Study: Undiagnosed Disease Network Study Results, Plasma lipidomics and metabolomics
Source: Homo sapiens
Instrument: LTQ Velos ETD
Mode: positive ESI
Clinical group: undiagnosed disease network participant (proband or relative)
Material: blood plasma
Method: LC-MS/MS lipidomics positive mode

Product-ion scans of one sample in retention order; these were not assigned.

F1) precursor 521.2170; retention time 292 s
503.3993/1.000; 347.2845/0.711; 502.5046/0.526
485.2982/0.233; 461.2657/0.211; 264.2755/0.185
279.2332/0.163; 463.2529/0.159; 504.2631/0.134
301.2741/0.110; 467.4352/0.108; 329.2780/0.105
401.1186/0.080; 489.3498/0.073

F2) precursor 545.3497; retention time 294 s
527.2621/1.000; 528.3206/0.673; 484.9934/0.617
423.2823/0.292; 446.9973/0.291; 486.7939/0.238
355.2806/0.198; 415.3484/0.175; 481.8794/0.162
455.3838/0.154; 513.4399/0.148; 393.2896/0.139
457.2511/0.127; 184.1841/0.117

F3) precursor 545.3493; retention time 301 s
527.4399/1.000; 485.1193/0.893; 528.4107/0.461
526.8149/0.423; 509.2741/0.413; 513.5172/0.371
357.2172/0.275; 501.4406/0.261; 537.0968/0.220
269.2273/0.212; 487.2083/0.196; 447.4497/0.173
482.2604/0.170; 338.3525/0.166

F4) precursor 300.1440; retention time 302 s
282.1384/1.000; 283.1500/0.729; 244.1366/0.333
256.1348/0.176; 254.3180/0.125; 266.2714/0.094
111.0592/0.092; 281.3318/0.090; 272.2310/0.086
237.1547/0.083; 168.0614/0.075; 142.0860/0.068
175.9640/0.057; 156.1425/0.054

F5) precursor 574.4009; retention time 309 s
493.7419/1.000; 413.7766/0.919; 184.0724/0.656
533.0628/0.365; 505.8570/0.326; 261.9827/0.312
382.9157/0.301; 325.1354/0.292; 133.0845/0.288
157.0245/0.283; 409.8091/0.273; 224.8009/0.270
91.0143/0.241; 179.9640/0.236

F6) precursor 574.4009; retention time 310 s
556.5837/1.000; 557.3456/0.408; 565.4396/0.401
489.2184/0.234; 488.3210/0.222; 555.5500/0.206
514.3087/0.197; 515.1966/0.180; 487.2395/0.167
539.4091/0.150; 455.0151/0.141; 481.7562/0.136
415.2159/0.135; 563.0874/0.133

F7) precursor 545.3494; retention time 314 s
527.6003/1.000; 485.1992/0.651; 537.3605/0.596
507.1013/0.587; 526.7282/0.567; 536.0894/0.535
355.2283/0.458; 513.4747/0.448; 190.8443/0.445
341.3469/0.440; 419.1578/0.424; 423.1542/0.424
199.0632/0.375; 385.3028/0.358

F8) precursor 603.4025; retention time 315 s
287.2364/1.000; 155.0102/0.759; 269.2263/0.578
361.2731/0.459; 441.2406/0.204; 189.1642/0.184
203.1794/0.180; 245.2272/0.140; 259.2402/0.128
317.0622/0.116; 98.9841/0.101; 147.1172/0.085
213.1614/0.073; 470.1089/0.073

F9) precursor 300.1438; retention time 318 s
283.1637/1.000; 171.0247/0.271; 284.0409/0.255
280.0986/0.213; 234.2219/0.200; 168.1307/0.170
272.2097/0.160; 114.0267/0.132; 170.1889/0.127
105.9648/0.120; 243.7721/0.111; 268.2881/0.103
253.2750/0.090; 184.0562/0.087

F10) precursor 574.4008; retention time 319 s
184.0734/1.000; 104.1070/0.416; 533.0623/0.402
493.7450/0.363; 413.7772/0.328; 152.0575/0.149
332.3241/0.145; 240.1966/0.139; 551.8643/0.133
240.9111/0.125; 103.0960/0.121; 299.3549/0.118
536.5995/0.113; 339.8359/0.110

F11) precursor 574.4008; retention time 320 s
557.2819/1.000; 556.3367/0.775; 489.1539/0.235
521.1910/0.178; 530.8157/0.171; 476.7566/0.162
537.7938/0.152; 487.2022/0.147; 417.1793/0.144
514.5931/0.140; 511.2826/0.114; 459.2710/0.111
484.8859/0.110; 480.5013/0.106

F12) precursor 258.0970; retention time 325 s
240.2137/1.000; 241.0860/0.841; 215.9299/0.255
200.1611/0.217; 199.0869/0.149; 137.9456/0.102
212.1310/0.101; 122.1500/0.083; 226.1024/0.078
194.1147/0.075; 229.0085/0.074; 186.0822/0.069
148.9108/0.057; 148.1430/0.053

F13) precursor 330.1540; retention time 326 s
207.0905/1.000; 268.2670/0.410; 186.1091/0.304
313.2009/0.262; 312.3144/0.185; 272.1437/0.098
145.1732/0.094; 255.2717/0.093; 295.3252/0.088
270.2951/0.061; 271.2924/0.057; 245.0770/0.053

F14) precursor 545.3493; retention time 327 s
527.1621/1.000; 485.1982/0.562; 283.2936/0.534
528.3868/0.426; 507.0958/0.346; 487.0195/0.255
486.0255/0.241; 402.1569/0.225; 509.1705/0.188
446.8182/0.169; 227.2767/0.167; 513.5782/0.162
427.1832/0.161; 460.4500/0.141

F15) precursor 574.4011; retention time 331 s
184.0729/1.000; 493.7440/0.718; 533.0609/0.504
104.1067/0.488; 273.3181/0.313; 431.2283/0.304
193.0598/0.290; 272.8138/0.282; 378.1191/0.280
312.3856/0.280; 187.2371/0.268; 171.2013/0.267
221.9503/0.266; 109.0830/0.265

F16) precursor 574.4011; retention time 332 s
557.2385/1.000; 556.3875/0.986; 555.5670/0.756
488.0817/0.418; 487.0616/0.413; 565.3699/0.402
542.3206/0.281; 539.3453/0.248; 476.3006/0.238
489.1379/0.217; 463.3304/0.215; 417.3289/0.189
490.0894/0.186; 516.3238/0.185

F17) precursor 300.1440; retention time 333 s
283.1365/1.000; 282.2353/0.657; 239.7304/0.209
240.9940/0.170; 242.1048/0.162; 265.3308/0.136
199.0995/0.134; 164.8791/0.121; 95.1234/0.121
168.0207/0.116; 223.1230/0.108; 253.9517/0.107
272.3391/0.106; 211.1270/0.096

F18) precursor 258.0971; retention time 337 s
241.1844/1.000; 240.1634/0.857; 212.1779/0.269
223.1881/0.135; 242.1143/0.130; 239.1194/0.116
104.1180/0.106; 184.0317/0.103; 221.8279/0.096
198.1424/0.086; 187.0043/0.063; 199.0786/0.047
154.1106/0.047; 214.9384/0.044

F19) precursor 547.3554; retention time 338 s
284.8699/1.000; 306.8518/0.493; 386.8187/0.236
133.0862/0.217; 466.7844/0.177; 449.1013/0.151
234.9058/0.125; 448.7684/0.105; 359.0086/0.102
426.8126/0.093; 178.9834/0.092; 488.3239/0.084
156.8155/0.082; 98.9240/0.081

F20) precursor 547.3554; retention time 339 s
529.2108/1.000; 530.3040/0.952; 487.1897/0.609
448.8428/0.525; 488.0684/0.305; 411.1860/0.272
515.3168/0.255; 511.1184/0.232; 489.2104/0.187
538.2051/0.167; 284.7880/0.159; 486.0666/0.158
449.9192/0.155; 359.1514/0.132

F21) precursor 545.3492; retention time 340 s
527.2806/1.000; 460.3700/0.466; 485.2790/0.434
526.5043/0.423; 177.0497/0.250; 186.1826/0.192
415.1756/0.178; 487.1499/0.168; 341.3222/0.167
511.3010/0.148; 185.1953/0.144; 464.8025/0.139
446.9347/0.137; 499.6533/0.136

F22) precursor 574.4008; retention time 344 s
556.3456/1.000; 557.3474/0.715; 555.4733/0.443
542.2587/0.436; 487.2454/0.421; 538.3480/0.283
511.0239/0.235; 485.1703/0.225; 530.3118/0.194
514.5500/0.172; 515.3372/0.159; 539.3740/0.155
431.1629/0.144; 541.3124/0.139

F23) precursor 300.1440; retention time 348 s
283.0282/1.000; 282.1250/0.694; 225.0943/0.280
264.2485/0.272; 215.1773/0.200; 272.3427/0.190
168.0159/0.185; 235.9955/0.172; 237.2319/0.142
254.0737/0.134; 115.0220/0.130; 265.1009/0.121
268.0284/0.114; 126.1404/0.112

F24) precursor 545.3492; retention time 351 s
527.3629/1.000; 186.0645/0.764; 485.1278/0.592
486.1828/0.273; 363.3172/0.251; 370.4417/0.243
211.0049/0.233; 415.1761/0.231; 526.3651/0.229
413.4137/0.229; 513.2310/0.213; 448.9406/0.204
483.2378/0.194; 396.8708/0.183

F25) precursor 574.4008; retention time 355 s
556.3143/1.000; 451.4265/0.738; 557.3578/0.447
487.4418/0.434; 452.4692/0.408; 542.4075/0.230
420.4159/0.214; 419.4649/0.194; 514.3161/0.177
511.2732/0.171; 539.3046/0.152; 488.3646/0.120
444.3032/0.116; 458.3552/0.095

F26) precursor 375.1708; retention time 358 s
319.1093/1.000; 375.1722/0.659; 263.0468/0.459

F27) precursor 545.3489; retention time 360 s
527.3965/1.000; 526.3959/0.976; 441.4650/0.478
283.0810/0.405; 484.3444/0.403; 528.4726/0.340
457.2620/0.280; 184.9693/0.259; 485.1678/0.222
500.2555/0.214; 468.3534/0.158; 255.1035/0.137
183.8109/0.112; 135.1298/0.085

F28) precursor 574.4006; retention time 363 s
556.6116/1.000; 487.2470/0.987; 423.8519/0.545
557.4833/0.475; 537.5229/0.429; 488.2391/0.407
402.8546/0.353; 481.1780/0.350; 516.2664/0.342
490.4205/0.328; 555.6798/0.321; 480.1927/0.249
465.3427/0.241; 488.9494/0.182

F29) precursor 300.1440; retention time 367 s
283.1454/1.000; 282.1918/0.734; 271.9547/0.175
240.2406/0.172; 258.1581/0.161; 152.1378/0.135
187.2288/0.115; 268.2119/0.095; 121.0796/0.089
176.0151/0.083; 205.1654/0.081; 168.0636/0.079
178.1953/0.078; 81.0834/0.071

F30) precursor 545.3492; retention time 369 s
484.1175/1.000; 527.2654/0.793; 485.0579/0.536
487.1561/0.360; 528.0819/0.227; 428.9977/0.212
451.1392/0.160; 526.3315/0.159; 488.1772/0.158
509.2537/0.147; 355.1793/0.145; 413.1811/0.142
456.9850/0.135; 514.4667/0.123

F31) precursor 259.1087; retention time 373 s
203.0467/1.000; 259.1117/0.503

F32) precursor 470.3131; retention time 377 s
452.2524/1.000; 451.2757/0.742; 184.0069/0.371
104.0369/0.174; 185.0179/0.147; 186.0291/0.083
105.0132/0.075; 450.3551/0.053

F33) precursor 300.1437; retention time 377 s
283.0982/1.000; 241.1169/0.429; 257.9190/0.394
240.0982/0.365; 254.1265/0.328; 211.9040/0.318
264.2627/0.280; 154.9813/0.250; 259.0831/0.182
230.0999/0.168; 184.1676/0.168; 118.0009/0.150
168.0018/0.135; 157.1256/0.114

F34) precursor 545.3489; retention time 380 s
527.3162/1.000; 183.9991/0.775; 185.0387/0.226
545.3505/0.152; 485.0695/0.110; 526.3576/0.079
528.3030/0.059; 487.4058/0.043

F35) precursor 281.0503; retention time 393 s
207.1296/1.000; 263.2243/0.934; 265.1690/0.295
245.1509/0.288; 206.1860/0.281; 193.0726/0.199
267.1758/0.143; 224.2145/0.091; 229.8271/0.081
133.1204/0.076; 150.9204/0.065; 198.0773/0.065
219.2724/0.064; 165.1854/0.063

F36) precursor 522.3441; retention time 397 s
184.0732/1.000; 185.0769/0.366; 186.0776/0.288

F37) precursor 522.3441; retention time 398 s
504.3222/1.000; 184.0065/0.821; 185.0304/0.354
186.0320/0.240; 503.3275/0.192

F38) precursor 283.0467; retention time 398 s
265.0800/1.000; 237.1963/0.356; 133.0001/0.247
209.1967/0.215; 155.0125/0.208; 177.1987/0.186
151.1129/0.182; 267.0792/0.170; 223.1324/0.166
269.1221/0.163; 226.2066/0.151; 251.1364/0.145
183.0635/0.143; 94.9841/0.141

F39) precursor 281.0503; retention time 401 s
263.1735/1.000; 207.0833/0.293; 205.2460/0.278
123.1115/0.224; 149.1825/0.176; 151.0363/0.176
137.1385/0.173; 163.0265/0.101; 183.0302/0.095
267.2609/0.086; 165.1632/0.083; 161.1610/0.071
193.2448/0.071; 239.1949/0.058

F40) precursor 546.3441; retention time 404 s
184.0731/1.000; 104.1067/0.384; 185.0768/0.341
186.0776/0.201; 546.3453/0.172; 105.1100/0.123
528.3350/0.084

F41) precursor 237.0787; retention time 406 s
219.2325/1.000; 104.1396/0.428; 209.1723/0.339
177.0898/0.308; 191.0654/0.204; 109.0624/0.108
171.1081/0.108; 179.1463/0.104; 159.1536/0.060
208.1444/0.054; 172.1578/0.044; 153.1200/0.042
151.0265/0.042

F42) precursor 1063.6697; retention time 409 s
184.0732/1.000; 104.1068/0.563; 520.3400/0.392
544.3399/0.382; 502.3297/0.079; 526.3295/0.077
484.2517/0.050; 124.9998/0.040

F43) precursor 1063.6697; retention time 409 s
544.2367/1.000; 520.2448/0.800; 647.3498/0.218
623.3168/0.200; 502.2243/0.149; 526.2245/0.143
543.3069/0.124; 542.2338/0.093; 534.2279/0.057
558.2632/0.054

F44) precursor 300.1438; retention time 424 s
282.2028/1.000; 283.2197/0.527; 271.8802/0.473
241.1858/0.442; 240.0660/0.375; 201.2172/0.363
254.2573/0.338; 244.7719/0.236; 198.9491/0.233
243.1271/0.191; 181.1589/0.178; 284.0864/0.165
236.2552/0.163; 210.0193/0.157

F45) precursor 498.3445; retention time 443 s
480.2586/1.000; 183.9868/0.672; 184.9565/0.320
186.0044/0.242; 479.4506/0.071; 478.3000/0.052

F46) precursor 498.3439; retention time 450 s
184.0732/1.000; 104.1068/0.427; 185.0768/0.391
186.0776/0.266; 498.3455/0.171; 105.1100/0.128
480.3348/0.083

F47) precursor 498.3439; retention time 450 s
480.2657/1.000; 479.2779/0.830; 183.9869/0.333
185.0107/0.141; 104.0311/0.087; 186.0950/0.059
478.3217/0.058

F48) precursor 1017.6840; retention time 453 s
184.0732/1.000; 496.3398/0.249; 104.1068/0.153
522.3558/0.055; 478.3293/0.046

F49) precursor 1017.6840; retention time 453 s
496.2965/1.000; 522.2968/0.927; 625.4030/0.327
478.3082/0.172; 504.2849/0.120; 510.2979/0.078
536.3026/0.060; 679.3032/0.053

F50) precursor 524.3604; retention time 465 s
506.3186/1.000; 505.3576/0.277; 184.0112/0.251
185.0173/0.112; 186.0260/0.069

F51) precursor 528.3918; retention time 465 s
510.3149/1.000; 183.9880/0.293; 511.3164/0.135

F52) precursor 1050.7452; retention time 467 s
184.0733/1.000; 104.1069/0.583; 529.3995/0.536
522.3561/0.510; 504.3455/0.092; 511.3890/0.084

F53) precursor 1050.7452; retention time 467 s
522.3033/1.000; 529.3755/0.940; 632.4410/0.276
625.3952/0.268; 511.3696/0.186; 504.3235/0.146
536.3207/0.062; 543.3997/0.060; 528.5925/0.052

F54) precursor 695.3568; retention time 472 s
184.0927/1.000; 635.5687/0.116; 637.2023/0.104
544.4600/0.096; 428.0180/0.093; 647.7365/0.089
677.8901/0.084; 657.3754/0.064; 610.3769/0.061
505.2976/0.060; 552.3680/0.059; 385.2387/0.051
686.6983/0.050; 447.3445/0.045

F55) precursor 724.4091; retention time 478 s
638.4149/1.000; 637.3472/0.515; 706.5976/0.333
620.9426/0.326; 664.2435/0.247; 692.5423/0.218
675.5351/0.193; 626.4241/0.180; 707.4688/0.175
679.2042/0.174; 673.4017/0.174; 693.2391/0.172
624.6050/0.166; 319.1947/0.161

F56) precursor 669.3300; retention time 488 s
613.2687/1.000; 369.1826/0.966; 669.3315/0.520
557.2064/0.514; 313.1200/0.269; 181.0261/0.156
283.1093/0.110; 245.0939/0.073

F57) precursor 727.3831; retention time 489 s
669.3313/1.000; 613.2687/0.630; 369.1829/0.341
557.2114/0.108; 313.1228/0.059; 476.1548/0.041

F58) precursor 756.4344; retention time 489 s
669.3317/1.000; 613.2686/0.761; 369.1820/0.370
557.2097/0.107; 756.4432/0.083; 639.8655/0.072
491.2074/0.068; 310.7861/0.066; 336.6712/0.066
514.2384/0.059; 210.9161/0.055; 158.0337/0.055
229.8296/0.054; 539.8492/0.054

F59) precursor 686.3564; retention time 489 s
386.2082/1.000; 401.2090/0.752; 230.0935/0.320
669.3274/0.225; 613.2762/0.207; 245.0925/0.167
369.1802/0.167; 241.0625/0.113; 557.2028/0.104
226.0623/0.102; 517.0089/0.073; 244.2577/0.070
486.7594/0.068; 431.6701/0.066

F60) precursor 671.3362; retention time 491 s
615.2750/1.000; 370.1856/0.750; 671.3383/0.618
614.2722/0.575; 369.1826/0.495; 559.2119/0.433
371.1880/0.420; 558.2099/0.348; 181.0261/0.208
313.1199/0.186; 314.1234/0.183; 283.1090/0.085
315.1257/0.082; 557.2072/0.081

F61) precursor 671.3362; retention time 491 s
614.2750/1.000; 615.1403/0.726; 613.4730/0.193
370.1080/0.076; 558.1322/0.072; 369.1084/0.054
559.1198/0.053

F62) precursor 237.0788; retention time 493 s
219.1666/1.000; 104.1229/0.331; 163.1163/0.166
207.0505/0.112; 149.1970/0.071; 177.2059/0.061
81.0477/0.051; 171.1892/0.041

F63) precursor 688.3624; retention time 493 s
184.0732/1.000; 609.0272/0.043; 233.2428/0.043
207.0261/0.042; 332.0128/0.040

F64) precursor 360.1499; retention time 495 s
343.2894/1.000; 311.1351/0.546; 300.2039/0.198
272.1821/0.166; 275.2235/0.138; 283.1571/0.132
351.8524/0.066; 195.1397/0.053; 224.2140/0.041

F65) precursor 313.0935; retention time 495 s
313.0959/1.000; 227.0394/0.189; 226.0432/0.137
225.0422/0.125; 243.0343/0.110; 242.0382/0.086
241.0378/0.074; 209.0287/0.068; 224.0274/0.060
223.0273/0.054; 208.0326/0.048; 207.0322/0.047
107.0521/0.045; 211.0078/0.013

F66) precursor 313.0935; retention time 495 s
209.0541/1.000; 225.0257/0.806; 224.0514/0.517
223.0220/0.426; 243.0439/0.378; 226.9586/0.373
207.0233/0.311; 208.0150/0.268; 256.9752/0.131
226.1128/0.101; 209.9994/0.101; 211.0085/0.097
89.0457/0.095; 295.2183/0.088

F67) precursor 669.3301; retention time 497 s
369.1825/1.000; 613.2685/0.986; 557.2063/0.517
669.3314/0.500; 313.1198/0.255; 181.0261/0.147
283.1092/0.107; 245.0938/0.072

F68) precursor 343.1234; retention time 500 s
325.1784/1.000; 263.0252/0.663; 269.1656/0.577
184.8736/0.343; 240.2163/0.334; 334.7538/0.325
97.1080/0.284; 181.0864/0.268; 225.2505/0.264
313.1808/0.260; 302.0987/0.200; 315.2528/0.182
219.1920/0.172; 316.8736/0.172

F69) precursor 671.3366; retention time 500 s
615.2750/1.000; 671.3375/0.582; 370.1857/0.575
371.1883/0.422; 614.2723/0.411; 559.2121/0.404
369.1826/0.383; 558.2100/0.286; 181.0261/0.158
314.1233/0.150; 313.1200/0.140; 315.1260/0.073
283.1093/0.069; 284.1123/0.055

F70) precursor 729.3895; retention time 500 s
671.3235/1.000; 670.3097/0.325; 669.5975/0.057

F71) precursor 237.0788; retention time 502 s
219.1515/1.000; 179.1316/0.489; 104.0760/0.403
222.9976/0.228; 201.1555/0.195; 171.0023/0.149
125.1044/0.149; 109.1437/0.125; 167.0581/0.118
163.0601/0.112; 159.0371/0.091; 209.1089/0.087
123.0843/0.079; 195.8587/0.068

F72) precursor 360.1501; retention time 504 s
343.1450/1.000; 342.1927/0.177; 300.8395/0.112
314.3499/0.090; 318.9428/0.087; 325.1581/0.068
255.1772/0.061; 282.8911/0.057; 341.3218/0.041

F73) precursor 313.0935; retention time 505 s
313.0957/1.000; 227.0397/0.202; 243.0346/0.127
225.0260/0.077; 225.0402/0.070; 209.0291/0.068
226.0432/0.046; 241.0377/0.036; 223.0279/0.030
107.0521/0.029; 271.1657/0.028; 242.0388/0.027
207.0322/0.019; 224.0280/0.014

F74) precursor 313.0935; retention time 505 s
281.2418/1.000; 295.1313/0.559; 209.0051/0.457
299.3039/0.387; 225.0403/0.381; 207.1138/0.239
271.1533/0.183; 267.2527/0.172; 257.2298/0.157
223.9148/0.155; 223.0845/0.131; 263.1435/0.129
253.2185/0.124; 181.2088/0.110

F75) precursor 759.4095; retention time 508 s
401.2087/1.000; 701.3583/0.368; 245.0938/0.116
241.0625/0.056; 371.1993/0.045

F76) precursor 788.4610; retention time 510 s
401.2086/1.000; 245.0934/0.167; 701.3564/0.143
241.0625/0.103

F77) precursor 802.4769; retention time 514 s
701.2933/1.000; 739.2604/0.297; 709.2482/0.150
740.2953/0.065

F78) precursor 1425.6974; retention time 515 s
724.2997/1.000; 725.3566/0.531; 723.3195/0.528

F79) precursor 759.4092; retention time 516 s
401.2082/1.000; 245.0934/0.175; 701.3555/0.132
241.0623/0.104; 371.1985/0.041

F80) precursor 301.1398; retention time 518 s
301.1426/1.000; 240.2324/0.022

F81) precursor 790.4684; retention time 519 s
703.3207/1.000; 702.3453/0.439; 701.3376/0.231
773.5901/0.041

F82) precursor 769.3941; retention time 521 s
701.3872/1.000; 684.2429/0.114; 751.3990/0.086
710.4620/0.077; 709.3630/0.054; 711.3748/0.047

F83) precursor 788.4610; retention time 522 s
401.2085/1.000; 701.3586/0.399; 184.0734/0.109
245.0945/0.108; 788.4628/0.064; 241.0596/0.061
371.1956/0.054

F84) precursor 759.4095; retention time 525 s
401.2086/1.000; 245.0935/0.153; 701.3573/0.140
241.0623/0.081; 184.0738/0.076

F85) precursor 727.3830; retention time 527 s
669.3822/1.000; 613.4001/0.118; 641.3445/0.101
634.3246/0.099; 667.5178/0.085; 709.5419/0.078
364.6971/0.069; 381.2560/0.056; 253.1759/0.048
591.4307/0.046

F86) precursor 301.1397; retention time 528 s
301.1426/1.000; 240.2322/0.032; 106.0635/0.008

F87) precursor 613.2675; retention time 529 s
313.1199/1.000; 557.2065/0.839; 613.2687/0.418
369.1826/0.306; 283.1093/0.141; 245.0938/0.085
501.1439/0.077; 181.0262/0.072; 227.0469/0.054
189.0313/0.046

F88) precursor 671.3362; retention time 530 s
615.2750/1.000; 370.1856/0.833; 614.2723/0.730
671.3381/0.620; 369.1825/0.538; 371.1882/0.444
559.2119/0.439; 558.2100/0.438; 181.0260/0.219
314.1233/0.215; 313.1200/0.195; 283.1091/0.097
315.1257/0.092; 557.2065/0.089

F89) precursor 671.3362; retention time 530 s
614.3512/1.000; 615.2455/0.667; 613.3537/0.130
558.2311/0.066; 370.2154/0.064; 369.2151/0.048
559.2062/0.044

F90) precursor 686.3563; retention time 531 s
669.2921/1.000; 668.3508/0.240; 604.9041/0.085
626.4364/0.079; 540.7414/0.071; 660.1859/0.071
627.3959/0.068; 171.0182/0.061; 328.2601/0.051
283.2033/0.051; 571.5003/0.050; 514.3938/0.050
652.3813/0.050; 430.2544/0.047

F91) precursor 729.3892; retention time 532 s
670.2276/1.000; 671.3166/0.237; 669.2030/0.183
614.2466/0.115; 711.0623/0.115; 613.5765/0.114
711.9116/0.081
